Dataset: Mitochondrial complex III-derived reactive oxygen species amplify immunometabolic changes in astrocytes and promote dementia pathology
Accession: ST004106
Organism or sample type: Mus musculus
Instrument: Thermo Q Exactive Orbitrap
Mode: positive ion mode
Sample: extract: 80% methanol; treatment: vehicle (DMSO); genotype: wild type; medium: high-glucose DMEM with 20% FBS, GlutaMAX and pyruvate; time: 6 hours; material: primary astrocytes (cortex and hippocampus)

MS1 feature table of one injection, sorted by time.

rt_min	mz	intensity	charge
10.22	236.072	1.3e5	-
10.22	90.059	1.3e5	-
10.22	163.071	7.9e4	-
10.22	424.129	7.8e4	-
10.22	226.551	7.0e4	-
10.22	263.072	6.8e4	-
10.24	138.066	3.5e5	-
10.24	389.098	3.5e5	-
10.24	302.134	2.7e5	-
10.24	156.098	2.0e5	-
10.24	219.026	2.0e5	-
10.24	227.558	1.5e5	-
10.24	392.081	1.3e5	-
10.24	322.106	1.2e5	-
10.24	179.056	1.2e5	-
10.24	179.037	1.1e5	-
10.24	160.108	9.2e4	-
10.24	759.213	7.0e4	-
10.24	292.087	6.1e4	-
10.26	407.075	4.9e5	1
10.26	194.032	4.5e5	-
10.26	406.131	4.1e5	1
10.26	259.092	1.8e5	-
10.26	238.067	1.7e5	-
10.26	218.046	1.4e5	-
10.26	478.139	1.3e5	-
10.26	406.078	1.2e5	-
10.26	150.058	1.1e5	-
10.26	171.095	7.6e4	-
10.26	105.074	6.6e4	-
10.26	293.083	6.3e4	-
10.26	783.568	5.4e4	-
10.28	287.065	4.9e5	1
10.28	350.035	4.2e5	1
10.28	250.050	3.5e5	-
10.28	282.042	3.5e5	1
10.28	309.047	2.4e5	-
10.28	243.012	1.4e5	-
10.28	321.015	1.2e5	-
10.28	88.076	1.1e5	-
